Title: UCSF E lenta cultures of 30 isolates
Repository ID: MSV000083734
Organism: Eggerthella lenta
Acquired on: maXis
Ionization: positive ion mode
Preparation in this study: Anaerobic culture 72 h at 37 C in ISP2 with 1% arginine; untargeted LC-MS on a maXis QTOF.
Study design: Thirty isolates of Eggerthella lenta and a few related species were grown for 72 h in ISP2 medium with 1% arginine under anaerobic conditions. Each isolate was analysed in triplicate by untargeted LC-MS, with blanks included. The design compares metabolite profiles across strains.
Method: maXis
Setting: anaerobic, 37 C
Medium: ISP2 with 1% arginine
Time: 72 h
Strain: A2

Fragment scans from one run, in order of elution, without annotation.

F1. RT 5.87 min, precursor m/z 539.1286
91.0581=6.3 149.0459=4.3 191.0003=27.9 192.0032=4.5 192.9805=7.1 207.0340=47.1 208.0345=8.3 209.0123=16.6 223.0226=4.6 223.0653=82.8 224.0648=16.6 225.0441=78.7 226.0452=12.5 227.0433=9.6 248.9898=29.2 250.9694=6.5 265.0193=17.8 266.0203=4.9 266.9990=33.2 268.0014=14.1 268.9790=8.1 281.0521=64.9 282.0536=17.7 283.0351=16.9 285.0117=14.7 286.0051=4.3 297.0811=7.3 299.0630=100.0 300.0638=24.4 301.0618=15.1 355.0709=70.0 356.0722=27.4 357.0708=6.6 371.1008=8.5 429.0883=5.8 498.4850=6.7

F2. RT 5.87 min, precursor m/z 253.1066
79.0518=14.8 84.9598=13.1 88.0185=15.7 109.1012=17.8 115.0739=8.9 117.0574=15.3 117.9813=16.5 121.0621=12.3 123.0761=8.5 125.0192=13.6 132.9689=9.3 148.9955=22.5 165.0674=10.2 171.0312=7.6 171.1160=7.2 172.9400=16.9 176.9310=11.0 177.0962=9.3 177.9903=11.4 179.0831=10.6 179.1006=15.7 188.9717=29.7 194.9890=17.8 195.1136=11.9 197.1205=10.2 204.9642=13.1 211.0151=14.0 223.0366=69.1 226.0431=17.4 232.0457=100.0 232.0928=5.9 241.0478=75.0 247.0946=16.1

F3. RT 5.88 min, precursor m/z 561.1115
115.0760=1.1 209.0299=0.8 223.0723=0.7 225.0634=0.7 267.0096=0.6 281.0485=0.9 282.0509=0.6 285.0291=0.5 299.0627=0.7 300.0633=0.6 301.0612=0.7 356.0743=0.6 357.0702=1.1 561.1108=100.0

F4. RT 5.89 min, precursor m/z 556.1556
97.0661=7.7 149.0425=8.6 176.9866=7.7 178.9684=7.7 188.0672=8.6 190.9978=14.0 196.9995=9.2 207.0334=24.2 209.0149=11.8 210.0119=14.4 222.0903=10.7 223.0646=65.4 224.0674=50.6 225.0417=51.7 229.7356=8.2 229.9174=8.2 248.9896=25.8 249.9859=9.4 263.1192=10.9 265.0168=15.7 266.9984=21.2 268.9882=10.1 271.1749=8.6 281.0551=48.5 282.0510=15.2 285.0057=10.5 289.0478=9.7 297.0851=17.0 299.0631=100.0 300.0641=37.3 324.9915=15.7 355.0706=49.1 356.0701=27.2 371.1084=14.8 426.6884=8.2 445.0673=8.4

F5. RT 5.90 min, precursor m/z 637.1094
97.0633=0.7 123.0384=0.6 151.0231=0.7 172.0376=0.6 204.0895=0.7 207.0853=0.6 223.0722=0.6 226.0399=0.6 227.0396=0.8 247.1782=0.5 251.1308=0.6 267.0002=0.7 273.1067=0.8 279.1122=0.6 283.0392=0.7 285.0005=0.7 285.1405=0.5 309.1708=0.5 335.1539=0.7 335.1836=0.7 347.9708=0.5 360.0380=0.6 362.1850=0.6 411.0993=1.1 414.7011=0.6 417.0281=0.6 420.9920=0.6 478.0008=0.7 491.0513=0.9 495.2845=0.7 535.9710=0.5 565.0872=0.7 583.0922=0.8 634.4023=0.6 635.4033=1.0 637.1097=100.0

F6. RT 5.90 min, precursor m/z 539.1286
80.0224=10.5 115.0744=12.0 123.0813=10.7 155.0603=10.7 176.9820=14.0 181.0885=11.4 191.0000=19.0 207.0319=72.9 223.0668=61.6 224.0610=9.6 225.0430=84.9 228.9505=10.5 233.1138=12.9 248.9715=14.8 251.1020=10.3 263.1489=10.3 265.0298=14.2 266.9988=27.1 281.0536=100.0 282.0472=11.8 283.0285=19.0 285.0076=16.8 291.0262=9.6 299.0013=9.6 299.0642=67.9 300.0657=24.5 301.0636=19.9 318.0419=11.4 346.0518=9.2 355.0753=64.4 356.0648=20.1 372.1128=10.0 415.0258=13.1 451.4893=10.5 479.9442=10.9 498.4965=15.5

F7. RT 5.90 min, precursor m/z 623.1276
123.0418=12.0 136.0765=5.7 166.9842=3.8 173.1332=4.1 182.9697=5.7 190.9750=4.0 205.9798=4.0 208.9236=4.3 213.0474=4.1 228.0457=3.9 232.0442=4.7 232.9200=4.2 245.9371=4.0 246.9139=8.0 247.9372=5.5 248.9158=10.9 249.0419=3.8 251.0982=4.1 267.9416=5.8 269.9341=7.0 335.9585=3.8 357.2101=4.1 361.0599=3.7 373.9731=4.0 374.1755=4.7 385.2131=3.8 391.9790=5.4 455.9916=8.1 459.8954=4.7 475.9828=4.5 477.9872=7.9 540.0110=5.1 558.0225=5.0 619.4659=4.4 620.4493=4.8 623.1290=100.0

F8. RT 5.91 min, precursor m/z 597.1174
129.0406=24.9 147.0652=36.3 149.0466=42.8 167.0546=36.3 191.0009=33.3 207.0330=27.9 208.0354=31.3 209.0119=60.7 223.0542=23.9 224.0706=25.9 225.0460=64.2 226.0467=37.3 265.0208=36.8 281.0508=34.8 289.1703=27.4 299.0674=38.3 300.0732=31.8 326.9678=66.7 341.0250=26.4 342.0204=24.4 344.9754=51.8 359.0286=48.8 360.0276=45.8 361.0250=27.9 400.9852=25.4 402.9633=27.4 411.0826=24.4 415.0317=100.0 418.9922=45.3 467.2363=25.4 475.0028=97.5 476.0064=52.2 476.9955=23.9 489.0515=38.3 565.0828=33.3 595.3082=39.8

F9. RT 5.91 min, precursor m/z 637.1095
113.0614=1.0 120.0541=1.3 123.0425=1.8 127.0800=1.3 139.0059=1.4 155.1152=0.9 171.0375=0.9 178.1210=1.1 209.0783=0.9 223.0294=1.3 223.0620=2.5 224.9924=1.0 248.9956=1.0 271.1498=1.4 301.1559=1.1 305.0211=1.0 306.9292=1.1 307.0413=1.3 307.2288=1.4 357.0518=1.1 360.0350=1.1 379.2569=1.0 397.1830=1.0 400.9912=1.0 412.0830=1.1 417.0435=2.1 418.0344=1.1 429.4935=1.0 433.0679=1.3 443.9584=1.5 452.0472=1.0 487.0146=1.3 508.6797=1.2 572.9996=1.0 627.6660=1.0 637.1097=100.0

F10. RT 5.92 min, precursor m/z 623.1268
113.0619=26.2 121.0992=12.6 123.0408=9.9 125.0596=11.5 166.0798=14.4 169.0512=10.7 185.9514=11.3 186.9657=20.4 202.0140=13.3 212.9127=12.0 223.0911=11.5 224.9212=10.2 224.9503=11.8 225.9341=16.7 227.9245=14.4 241.9546=11.3 245.9367=30.9 247.9299=9.7 267.0897=11.3 271.1157=9.7 289.9455=15.2 338.0865=13.6 351.9571=12.0 367.1239=10.5 395.0286=13.3 416.9802=9.9 445.0678=10.2 475.9932=14.9 478.0032=12.0 505.2278=11.3 539.2930=11.0 540.0090=25.4 558.0182=11.0 620.4243=17.3 621.0721=12.3 623.1265=100.0

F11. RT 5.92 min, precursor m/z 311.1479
99.0688=7.3 99.0805=8.4 109.0989=8.4 109.9989=8.0 111.0440=9.3 111.0795=8.6 111.1206=9.3 124.0446=6.8 147.1158=9.3 162.9719=22.5 180.9781=8.4 181.0425=8.0 181.0848=21.1 183.0638=12.3 189.0195=17.5 191.0018=100.0 195.0219=7.5 205.0155=6.8 207.0320=64.1 209.0120=62.1 210.0277=8.0 222.1555=6.8 223.0617=11.6 225.0418=69.1 231.1458=10.0 237.1139=11.4 248.9924=8.4 265.0230=7.3 270.0366=7.5 281.0126=7.0 281.0517=10.5 283.0280=10.5 299.0616=22.3 309.1342=32.1 309.1701=13.4 311.1483=13.0

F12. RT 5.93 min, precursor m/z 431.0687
85.1017=3.1 91.0577=27.9 123.0427=7.2 146.0540=2.7 149.0464=6.1 167.0531=4.1 192.9815=4.4 207.0308=3.4 252.9493=5.8 255.9503=3.9 267.0003=3.0 285.0135=10.1 296.9233=10.0 311.2962=21.5 314.9300=5.3 325.9453=2.8 326.9672=56.2 327.9698=11.2 328.9631=6.0 329.9648=7.2 344.9767=100.0 345.9785=22.0 346.9728=33.1 347.9768=5.1 348.9741=5.0 355.0709=20.8 356.0707=6.5 357.0653=7.7 359.0305=3.3 360.0303=4.7 362.9763=3.5 363.0023=3.0 399.0119=4.0 415.0377=73.2 416.0403=22.0 417.0355=20.2

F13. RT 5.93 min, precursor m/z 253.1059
91.0578=27.7 114.9523=47.3 121.0566=13.6 126.9849=12.3 129.1123=19.5 133.0112=15.5 138.0686=17.3 149.1343=11.8 165.0519=14.6 167.0581=12.3 170.9623=17.3 172.9397=14.1 180.0813=14.6 180.8976=12.7 186.9676=15.9 188.9697=33.2 190.9484=15.5 195.1044=11.8 195.1455=15.5 200.0966=20.9 206.0198=30.9 206.9822=22.7 208.9601=15.5 210.9956=13.6 214.0357=28.6 215.0308=14.6 221.0879=22.7 223.0424=61.8 224.0279=32.7 224.9929=32.7 226.0420=17.7 232.0449=66.8 235.1367=17.7 241.0532=100.0 246.9592=31.8 249.9402=26.4

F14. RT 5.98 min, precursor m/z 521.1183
91.0578=15.3 123.0797=8.8 149.0457=13.1 176.9838=8.3 179.1054=9.2 190.9987=38.4 207.0345=60.6 208.0359=16.0 209.0132=13.9 211.0054=8.7 223.0284=10.7 223.0668=100.0 224.0620=22.8 225.0432=90.3 226.0474=10.0 227.0203=8.7 248.9932=12.7 267.0006=13.1 281.0530=43.1 282.0465=12.9 283.1280=10.4 297.0874=9.2 299.0611=31.2 301.0618=15.1 326.9692=42.3 327.9655=9.8 328.9598=10.9 344.9810=21.6 346.9721=8.5 359.0264=14.1 415.0402=68.1 416.0427=16.0 445.0593=9.5 449.0348=15.3 503.1242=10.0 519.3281=10.7

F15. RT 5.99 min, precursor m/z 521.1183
147.0656=6.0 149.0445=18.9 167.0574=8.7 191.0007=32.2 192.0070=3.6 192.9990=4.4 207.0338=60.7 208.0366=11.2 209.0141=13.6 210.0109=6.6 223.0645=100.0 224.0654=19.7 225.0441=79.8 226.0426=24.2 227.0377=9.0 239.0954=3.8 265.0229=4.6 266.9989=10.9 281.0502=19.0 282.0545=5.9 283.0411=4.3 285.0086=8.9 299.0631=57.2 300.0622=8.7 301.0578=6.5 326.9678=35.1 327.9658=8.3 328.9583=4.8 344.9785=34.3 345.9760=7.2 346.9740=4.3 415.0381=54.9 416.0395=27.3 417.0353=11.5 418.0353=4.1 503.1100=4.6

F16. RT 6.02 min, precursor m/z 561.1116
123.0411=0.7 123.0880=0.6 209.0314=0.5 223.0638=1.3 224.0616=0.6 225.0590=2.0 417.0363=1.9 559.2734=0.7 561.1110=100.0

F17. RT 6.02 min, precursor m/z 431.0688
75.0441=3.3 91.0574=12.4 147.0666=2.4 149.0461=2.5 166.0034=2.6 167.0560=2.6 191.0045=5.9 209.0839=3.4 225.0428=5.7 266.9964=4.1 281.0623=2.3 283.9044=2.3 287.0129=2.3 296.9182=11.1 308.9510=3.7 311.2960=7.7 313.1654=3.6 314.9322=4.6 325.9547=2.4 326.9690=60.0 327.0389=2.5 327.9679=20.2 328.9606=12.3 344.9789=100.0 345.9757=29.0 346.9751=16.3 347.9821=3.5 355.0734=8.3 356.0709=3.4 366.0076=2.5 371.1023=3.1 382.9811=2.3 399.0054=6.5 415.0391=78.0 416.0408=15.0 417.0409=13.0

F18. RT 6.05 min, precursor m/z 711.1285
83.0126=6.9 123.0417=16.9 123.0821=7.2 125.0996=7.1 139.0382=6.1 139.0802=10.0 157.0859=10.0 157.1123=5.6 159.1172=8.2 177.0089=5.9 195.0982=8.4 203.0864=7.7 217.1124=5.8 220.9041=5.4 221.1113=7.7 243.8874=6.1 258.0365=7.4 265.1426=10.0 277.1076=5.8 280.1604=5.4 315.0452=5.8 330.1527=5.4 334.2823=5.4 366.9010=7.1 401.3067=6.9 411.0888=9.7 412.1051=5.8 415.0290=8.7 511.2549=6.6 526.4838=6.1 528.6617=7.4 577.0377=7.2 689.4880=6.2 707.4855=20.4 709.0852=5.8 711.1267=100.0

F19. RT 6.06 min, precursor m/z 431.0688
83.0717=9.3 89.0408=8.4 91.0568=23.1 97.0671=13.1 114.9527=10.2 136.0814=8.4 159.0944=7.5 160.1101=10.2 169.0865=7.3 187.0554=8.4 187.1280=8.4 193.0826=8.0 250.9748=8.6 255.1167=9.1 264.0575=10.6 265.0192=7.5 267.1262=8.6 285.0061=16.4 285.1153=8.0 296.9206=14.2 299.0575=11.3 300.0658=9.8 311.2986=8.4 326.9653=82.3 328.9661=10.9 344.9782=100.0 345.9787=32.4 346.9748=14.9 355.0684=88.5 356.0752=23.5 358.0717=16.6 359.0398=12.9 371.0974=10.0 415.0318=37.7 416.0374=12.2 417.0336=12.0

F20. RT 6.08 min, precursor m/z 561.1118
175.0370=0.6 225.0615=0.8 287.0097=0.6 356.0651=0.5 357.0611=0.6 375.0767=0.9 417.0440=1.1 505.1070=0.6 561.1120=100.0

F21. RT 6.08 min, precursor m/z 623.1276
123.0836=1.5 167.9359=1.4 183.0467=1.1 187.0247=1.1 195.1014=1.4 208.0297=1.1 225.0508=1.7 225.9273=1.8 227.9251=1.1 228.9102=1.4 229.9237=2.4 240.9058=1.1 246.9193=1.3 247.9376=1.5 250.1133=1.2 254.9281=1.2 267.9442=1.8 270.0048=1.8 281.0309=1.1 283.0512=1.1 285.0750=1.2 292.0239=1.3 309.9518=1.6 313.9578=1.2 402.9910=1.5 421.0009=2.2 513.5745=1.2 539.7252=1.2 549.2585=1.1 558.0248=2.0 577.0724=2.1 578.0998=1.8 619.4428=1.6 620.4492=2.5 621.0705=2.5 623.1263=100.0

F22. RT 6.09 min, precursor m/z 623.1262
91.0573=0.7 131.9832=0.6 164.9600=0.6 197.0864=0.7 209.0228=0.6 225.0628=2.5 226.0420=0.6 244.9296=0.8 247.9261=1.0 263.0584=0.6 267.9947=0.6 269.0051=0.6 289.9461=1.2 292.9878=0.6 295.1355=0.6 297.1276=0.7 301.0570=0.7 307.1103=0.6 351.9597=0.8 352.1206=0.6 393.9688=0.6 402.9825=1.9 421.0226=0.9 455.9960=1.1 491.0543=1.1 492.0620=0.7 507.0679=0.6 539.9781=0.9 564.1363=0.6 578.0799=1.4 619.4319=1.6 620.4457=1.4 621.0873=1.3 621.4050=1.0 621.4467=0.8 623.1266=100.0

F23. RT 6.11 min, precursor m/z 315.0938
151.0273=2.1 191.0016=28.2 192.0019=5.1 192.9802=2.5 194.9985=2.1 205.0188=2.2 207.0338=72.9 208.0337=11.6 209.0118=17.8 210.0155=2.2 211.0072=2.0 223.0645=100.0 224.0647=19.5 225.0437=96.6 226.0430=18.1 227.0396=10.2 228.0253=2.5 233.0793=2.1 248.9834=4.4 265.0193=3.3 266.0152=2.1 266.9984=3.9 281.0523=20.0 282.0540=5.8 283.0301=3.9 299.0305=2.3 299.0627=23.2 300.0653=8.3 301.0651=3.1 313.1663=2.7

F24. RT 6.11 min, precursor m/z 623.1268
81.0717=5.6 105.9849=5.7 137.0068=5.9 137.0581=7.1 162.0864=6.3 170.9676=8.0 181.0801=5.6 221.9346=8.6 225.9279=16.1 233.9742=6.7 245.9411=10.1 248.9100=8.6 250.9105=7.4 261.0305=8.3 284.1329=6.4 285.9557=9.0 288.9355=8.4 290.9357=6.4 296.1241=6.0 309.9556=7.4 319.2228=5.9 329.9605=10.8 332.0301=6.2 333.9517=6.7 340.1027=6.3 393.9685=10.1 413.9804=13.0 432.7466=6.9 475.9938=12.1 477.9757=8.6 493.0558=6.0 540.0062=18.4 621.0757=10.2 621.3450=7.9 621.4520=5.7 623.1226=100.0

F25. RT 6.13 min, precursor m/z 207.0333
94.0359=6.9 117.0169=6.2 118.9956=6.4 121.0096=5.1 124.0871=9.5 133.0155=9.5 135.1164=7.1 137.0091=5.1 143.9957=5.5 146.9982=4.6 150.0137=4.4 151.0228=7.5 151.1211=5.1 160.9581=5.8 162.9317=4.9 162.9683=11.9 176.9803=5.5 178.9661=3.5 181.9761=5.7 189.0219=7.1 191.0022=87.2 191.0982=4.7 192.0018=9.9 192.9900=9.9 194.9965=4.9 196.0139=8.4 196.9685=6.2 203.0560=4.6 207.0335=100.0

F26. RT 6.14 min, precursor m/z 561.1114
209.0294=0.6 223.0681=0.8 225.0559=0.6 227.0403=0.9 268.9962=0.9 270.9949=0.5 287.0130=0.7 289.0398=0.6 299.0626=0.9 357.0737=0.5 561.1122=100.0

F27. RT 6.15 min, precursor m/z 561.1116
207.0329=0.8 225.0628=0.6 268.0026=0.6 268.9939=0.6 285.0102=1.1 286.0096=0.5 299.0615=0.6 300.0632=0.9 301.0573=0.7 355.0729=0.5 356.0718=0.6 357.0639=1.1 417.0429=0.7 561.1112=100.0

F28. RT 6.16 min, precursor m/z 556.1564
123.0426=27.7 123.0827=23.1 133.0117=29.2 138.0655=37.7 149.0459=24.6 178.9629=27.3 179.0695=21.9 191.0041=26.1 193.0826=23.8 207.0339=83.4 208.0369=27.3 223.0635=93.1 224.0725=33.5 225.0457=91.9 227.0291=23.5 250.9675=66.2 266.9997=71.5 278.9729=35.4 281.0523=57.3 282.0581=36.5 283.0296=63.5 284.0332=24.2 285.0178=52.7 299.0653=100.0 303.0231=23.1 313.0831=21.9 324.9881=22.7 341.0173=25.8 355.0735=65.8 356.0724=52.3 358.0500=30.0 359.0289=28.9 371.1009=28.1 373.0801=31.9 415.0417=71.9 429.0939=35.8

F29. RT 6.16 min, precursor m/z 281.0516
83.0870=12.8 84.9606=6.4 95.0898=6.2 140.1112=6.2 175.9877=7.3 178.9610=7.1 179.0038=8.0 179.1088=6.6 191.0002=12.6 192.9828=15.1 194.9952=11.5 197.0437=10.4 200.0780=6.0 205.0108=11.7 205.1157=7.1 207.0313=22.8 209.0146=12.8 213.0038=7.7 217.0177=6.6 217.1639=7.8 221.1247=13.1 224.2083=7.8 225.0412=8.0 226.0626=6.9 229.0133=8.9 240.9944=7.3 248.9922=27.2 255.1201=9.1 265.0210=29.7 266.0314=11.3 267.0005=61.7 278.9729=8.0 279.1035=6.4 279.1283=13.7 279.1572=18.1 281.0533=100.0

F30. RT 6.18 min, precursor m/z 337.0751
101.0615=4.9 113.0600=5.5 123.0786=5.2 129.1039=7.0 137.1394=8.0 138.0416=6.5 138.0596=5.5 149.0558=5.7 149.0956=15.0 164.0686=5.2 169.0902=7.3 179.0697=4.7 181.0462=10.1 193.0817=13.3 194.9998=8.0 196.0381=9.4 199.0349=5.7 199.1411=5.2 215.0009=6.8 226.9846=5.4 241.0172=5.0 265.1106=9.9 281.0482=7.2 281.1346=7.0 285.1586=5.9 291.1687=5.2 292.1193=5.5 297.0857=5.0 299.0585=8.6 300.0550=14.8 310.9764=7.3 312.9874=8.3 319.1629=5.9 335.1518=7.2 335.2112=8.5 337.0756=100.0

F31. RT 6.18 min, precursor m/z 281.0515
91.0563=11.8 100.9294=9.5 107.0855=10.7 120.0224=9.3 124.0884=12.4 126.0643=7.9 134.1030=12.6 141.0911=9.8 163.1498=16.3 170.0103=9.5 174.9972=8.4 179.0008=14.9 179.1276=14.3 191.0038=36.5 193.0187=10.1 193.0942=14.9 195.9928=9.8 204.9647=8.4 205.0219=21.9 207.0944=11.0 209.0141=16.3 209.0781=15.4 223.0302=33.1 225.0418=14.3 227.0246=14.6 229.0013=8.1 244.9199=9.0 248.9877=47.7 249.9933=10.7 263.2402=25.8 265.0202=40.7 266.9989=100.0 268.0024=17.1 279.0820=9.3 279.1209=9.8 279.1670=11.0

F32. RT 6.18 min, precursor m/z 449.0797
91.0556=18.3 92.0584=10.1 99.0446=8.6 147.0646=8.8 151.0434=8.0 178.0555=8.2 191.0001=14.4 206.9795=8.0 207.0334=14.9 224.9253=8.0 227.0268=10.6 239.1472=10.1 251.0510=8.2 253.1481=8.2 253.9439=8.0 260.0790=9.3 262.9737=8.0 263.1247=10.8 283.1171=10.1 296.9156=12.9 324.9512=8.8 326.9669=34.3 327.9677=25.2 342.9940=11.6 344.9764=76.1 346.9730=28.7 359.0291=50.4 360.0177=15.9 363.2560=11.9 371.0496=25.6 414.9642=8.6 415.0374=100.0 416.0361=37.1 417.0490=25.9 418.9974=10.1 447.3572=10.3

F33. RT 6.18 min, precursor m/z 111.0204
78.9991=20.1 83.9948=29.8 84.9940=4.0 87.0045=43.2 88.0047=56.5 97.0104=100.0 98.0039=44.1 99.0149=36.8 100.0126=21.9

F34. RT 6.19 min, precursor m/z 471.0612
93.0712=10.4 97.0662=16.8 109.0704=9.9 111.0788=22.7 123.0418=35.6 130.9831=9.6 137.0532=10.2 148.9936=20.6 151.0738=13.6 161.0684=9.9 163.0386=9.4 167.0040=21.9 169.0358=8.8 179.0748=9.1 181.0855=10.4 188.9707=25.9 215.1404=9.9 223.0937=10.7 241.0266=11.5 275.1701=10.7 277.0639=12.0 283.1119=14.4 286.9823=11.0 294.1030=11.2 297.0337=14.2 299.1505=9.1 310.1336=11.0 355.2201=9.9 411.0917=85.5 412.0975=18.2 413.1025=16.3 427.0572=38.2 428.0660=12.0 445.0713=52.7 469.2388=8.8 471.0598=100.0

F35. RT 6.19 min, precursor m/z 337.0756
81.0692=5.8 109.0680=5.1 110.1055=7.5 114.0702=4.5 130.0352=5.9 135.0847=6.3 137.0641=4.5 137.0943=8.7 138.0414=7.2 149.0563=5.6 170.0888=6.3 176.1251=6.1 190.9988=5.6 209.1191=6.8 216.0200=5.8 221.1211=10.0 223.1376=6.3 224.0400=5.9 240.0137=4.8 247.1723=4.3 249.0856=4.6 254.8667=5.8 265.1132=6.3 267.1315=5.5 267.2481=5.2 279.2354=4.6 281.0576=6.2 293.1872=5.5 299.0675=7.9 299.7409=7.5 300.0623=5.1 300.1374=5.6 301.0542=9.2 307.1113=5.8 335.1888=11.8 337.0762=100.0

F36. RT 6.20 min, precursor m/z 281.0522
81.0687=15.2 84.0832=16.1 85.1005=16.1 101.0587=20.8 105.0720=18.0 123.0392=16.1 151.0242=15.6 164.9879=15.6 176.9865=18.5 177.1646=19.4 181.9825=14.7 182.9593=14.7 191.0050=50.2 192.0023=19.9 201.0804=14.7 203.0074=14.2 205.0179=46.0 205.0772=17.1 207.0316=46.4 209.0135=25.6 209.0842=15.6 214.9826=15.2 221.1158=14.2 222.1285=16.1 223.0202=31.8 223.0947=23.2 229.0031=25.6 246.0223=15.6 248.9891=86.7 250.9967=18.0 265.0206=100.0 266.0185=18.5 266.9972=90.0 268.9932=16.1 276.9850=17.1 279.1405=28.4

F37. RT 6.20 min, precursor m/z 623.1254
87.0831=3.4 119.0021=2.7 119.0400=3.4 123.0401=3.5 139.0076=3.3 151.0845=3.5 166.9557=2.7 205.9246=2.7 208.1531=2.8 212.9178=5.6 227.9256=3.4 228.1130=2.8 228.9103=6.8 243.9421=4.6 245.9392=3.1 246.9226=4.3 248.9174=6.3 250.9129=3.3 255.0863=4.0 255.1217=3.1 287.9432=3.0 290.9298=5.7 329.9568=2.9 353.9597=2.9 358.7870=2.9 402.9768=2.9 421.9848=3.1 475.9915=4.0 477.9971=3.3 491.0601=4.0 619.4417=2.9 620.2565=3.2 621.0845=14.3 621.2853=2.9 621.3431=5.2 623.1262=100.0

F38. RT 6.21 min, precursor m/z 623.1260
81.0702=2.3 85.0668=2.5 97.0647=2.4 101.0626=2.3 120.9983=3.6 131.0715=2.3 164.9610=2.7 165.9455=3.1 192.0076=2.9 207.9188=2.7 213.0616=2.7 221.1150=2.3 227.9306=2.7 237.1163=2.7 243.9388=3.9 245.9420=3.6 248.9175=2.6 251.0829=3.6 269.9409=2.6 270.9215=2.3 287.0608=2.3 287.9492=5.2 289.9429=2.7 290.9235=2.4 291.9413=3.4 311.9481=2.9 327.9664=3.4 331.9604=4.0 347.9550=2.8 349.9640=3.3 393.9777=2.9 413.9792=2.5 416.9576=2.7 540.0026=4.6 621.0766=3.7 623.1260=100.0

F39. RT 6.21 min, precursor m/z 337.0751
75.0253=11.1 95.0831=12.4 103.0358=11.1 107.0879=10.1 109.0964=7.5 114.1039=12.1 137.0572=21.2 139.0069=13.1 141.0865=7.2 145.0885=9.8 163.0752=9.8 169.0440=12.1 177.0195=12.7 177.1308=19.6 179.1023=6.9 189.0510=6.2 191.1066=9.5 209.0715=19.0 219.1486=15.7 223.0277=11.1 231.0568=11.1 248.9851=8.2 249.1105=8.2 269.0731=7.8 275.2368=11.1 277.1564=6.9 281.0486=10.8 299.0532=16.3 299.1027=7.8 300.0633=16.7 305.2258=9.8 322.2354=13.7 335.1853=29.7 335.2221=32.0 335.2892=8.2 337.0773=100.0

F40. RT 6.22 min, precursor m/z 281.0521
91.0557=21.6 97.0641=12.8 103.9795=18.5 111.0798=20.3 133.0730=14.1 139.1096=16.3 149.0275=21.6 151.0717=15.0 165.1631=18.5 176.1197=12.8 187.1512=13.2 188.9866=18.5 190.9997=31.7 191.0639=15.4 192.9859=15.0 194.0180=16.3 205.0182=31.7 207.0338=25.6 208.0349=12.8 223.0283=24.7 223.0933=12.8 224.0103=16.7 225.0447=52.0 227.0249=12.3 234.9449=16.3 234.9754=16.7 237.0099=15.0 243.1366=20.7 248.9867=61.2 249.9855=16.7 250.9915=48.9 265.0165=48.9 266.0157=15.0 267.0006=79.7 267.9933=22.9 281.0522=100.0
